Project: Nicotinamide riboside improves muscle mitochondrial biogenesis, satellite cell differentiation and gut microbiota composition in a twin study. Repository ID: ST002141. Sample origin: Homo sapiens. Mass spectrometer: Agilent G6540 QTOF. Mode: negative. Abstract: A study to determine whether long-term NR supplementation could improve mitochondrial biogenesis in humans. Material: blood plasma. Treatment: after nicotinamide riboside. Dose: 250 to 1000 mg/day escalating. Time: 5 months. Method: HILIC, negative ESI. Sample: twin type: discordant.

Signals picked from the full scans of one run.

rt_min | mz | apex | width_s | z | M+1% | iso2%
1.80 | 709.002 | 1.2e3 | 17 | - | - | -
1.80 | 724.999 | 1.2e3 | 53 | - | - | -
1.81 | 426.995 | 1.4e3 | 5 | - | - | -
1.81 | 298.995 | 1.2e3 | 6 | - | - | -
1.81 | 628.994 | 1.1e3 | 7 | - | - | -
1.81 | 362.988 | 1.1e3 | 6 | - | - | -
1.82 | 500.998 | 1.5e3 | 6 | - | - | -
1.82 | 730.998 | 1.2e3 | 63 | - | - | -
1.82 | 839.005 | 1.1e3 | 38 | - | - | -
1.83 | 518.994 | 1.5e3 | 23 | - | - | -
1.83 | 402.995 | 1.4e3 | 53 | - | - | -
1.83 | 813.004 | 1.0e3 | 44 | - | - | -
1.84 | 508.993 | 1.4e3 | 59 | - | - | -
1.84 | 570.996 | 1.3e3 | 20 | - | - | -
1.84 | 901.003 | 1.0e3 | 45 | - | - | -
1.84 | 286.983 | 9.8e2 | 10 | - | - | -
1.85 | 677.001 | 1.4e3 | 30 | - | - | -
1.85 | 416.998 | 1.3e3 | 12 | - | - | -
1.85 | 588.997 | 1.3e3 | 17 | - | - | -
1.85 | 723.001 | 1.3e3 | 89 | - | - | -
1.85 | 624.996 | 1.2e3 | 29 | - | - | -
1.85 | 745.002 | 1.1e3 | 26 | - | - | -
1.85 | 240.991 | 1.1e3 | 26 | - | - | -
1.86 | 434.996 | 1.6e3 | 17 | - | - | -
1.86 | 430.995 | 1.5e3 | 37 | - | - | -
1.86 | 256.987 | 1.3e3 | 27 | - | - | -
1.86 | 254.990 | 1.3e3 | 8 | - | - | -
1.86 | 280.989 | 1.2e3 | 21 | - | - | -
1.86 | 272.997 | 1.2e3 | 12 | - | - | -
1.86 | 577.003 | 1.1e3 | 4 | - | - | -
1.86 | 777.001 | 1.1e3 | 16 | - | - | -
1.86 | 759.007 | 1.1e3 | 21 | - | - | -
1.86 | 822.997 | 1.0e3 | 6 | - | - | -
1.87 | 394.989 | 1.5e3 | 13 | - | - | -
1.87 | 296.995 | 1.5e3 | 13 | - | - | -
1.87 | 468.997 | 1.4e3 | 7 | - | - | -
1.87 | 436.993 | 1.4e3 | 13 | - | - | -
1.87 | 396.995 | 1.3e3 | 7 | - | - | -
1.87 | 556.994 | 1.3e3 | 10 | - | - | -
1.87 | 180.990 | 1.2e3 | 16 | - | - | -
1.87 | 692.996 | 1.2e3 | 10 | - | - | -
1.87 | 630.991 | 1.1e3 | 9 | - | - | -
1.87 | 867.003 | 1.1e3 | 31 | - | - | -
1.87 | 1043.015 | 1.0e3 | 5 | - | - | -
1.87 | 493.001 | 1.0e3 | 4 | - | - | -
1.87 | 739.002 | 1.0e3 | 21 | - | - | -
1.87 | 290.999 | 9.9e2 | 6 | - | - | -
1.88 | 564.998 | 1.4e3 | 43 | - | - | -
1.88 | 348.995 | 1.4e3 | 19 | - | - | -
1.88 | 478.994 | 1.3e3 | 32 | - | - | -
1.88 | 710.998 | 1.2e3 | 7 | - | - | -
1.88 | 242.990 | 1.0e3 | 9 | - | - | -
1.88 | 833.003 | 9.8e2 | 31 | - | - | -
1.89 | 456.994 | 1.6e3 | 29 | - | - | -
1.89 | 332.996 | 1.4e3 | 16 | - | - | -
1.89 | 550.995 | 1.4e3 | 21 | - | - | -
1.89 | 544.997 | 1.3e3 | 28 | - | - | -
1.89 | 368.992 | 1.3e3 | 12 | - | - | -
1.89 | 658.999 | 1.2e3 | 31 | - | - | -
1.89 | 288.997 | 1.0e3 | 28 | - | - | -
1.90 | 372.995 | 1.5e3 | 14 | - | - | -
1.90 | 554.994 | 1.4e3 | 6 | - | - | -
1.90 | 474.995 | 1.3e3 | 25 | - | - | -
1.90 | 442.992 | 1.2e3 | 10 | - | - | -
1.90 | 494.994 | 1.2e3 | 13 | - | - | -
1.90 | 392.990 | 1.2e3 | 9 | - | - | -
1.90 | 524.991 | 1.2e3 | 9 | - | - | -
1.90 | 568.999 | 1.1e3 | 25 | - | - | -
1.90 | 662.995 | 1.1e3 | 10 | - | - | -
1.91 | 360.995 | 1.5e3 | 17 | - | - | -
1.91 | 685.001 | 1.4e3 | 53 | - | - | -
1.91 | 703.000 | 1.3e3 | 78 | - | - | -
1.91 | 683.001 | 1.3e3 | 34 | - | - | -
1.91 | 576.994 | 1.2e3 | 4 | - | - | -
1.91 | 653.004 | 1.1e3 | 7 | - | - | -
1.91 | 666.996 | 1.1e3 | 6 | - | - | -
1.92 | 386.991 | 1.5e3 | 15 | - | - | -
1.92 | 404.997 | 1.5e3 | 12 | - | - | -
1.92 | 250.992 | 1.4e3 | 21 | - | - | -
1.92 | 492.994 | 1.4e3 | 13 | - | - | -
1.92 | 584.998 | 1.4e3 | 24 | - | - | -
1.92 | 605.002 | 1.2e3 | 9 | 1 | 42 | 84
1.92 | 320.997 | 1.2e3 | 25 | - | - | -
1.92 | 571.003 | 1.0e3 | 8 | - | - | -
1.92 | 865.004 | 9.9e2 | 22 | - | - | -
1.93 | 344.985 | 1.4e3 | 5 | - | - | -
1.93 | 486.996 | 1.3e3 | 43 | - | - | -
1.93 | 496.999 | 1.3e3 | 18 | - | - | -
1.93 | 461.000 | 1.2e3 | 7 | - | - | -
1.93 | 480.992 | 1.1e3 | 5 | - | - | -
1.94 | 568.994 | 1.5e3 | 26 | - | - | -
1.94 | 458.987 | 1.3e3 | 4 | - | - | -
1.94 | 336.991 | 1.3e3 | 9 | - | - | -
1.94 | 640.999 | 1.3e3 | 50 | - | - | -
1.94 | 767.008 | 1.1e3 | 9 | - | - | -
1.94 | 478.999 | 1.0e3 | 6 | - | - | -
1.94 | 773.004 | 1.0e3 | 7 | - | - | -
1.95 | 528.998 | 1.5e3 | 7 | - | - | -
1.95 | 400.993 | 1.4e3 | 26 | - | - | -
1.95 | 560.995 | 1.4e3 | 21 | - | - | -
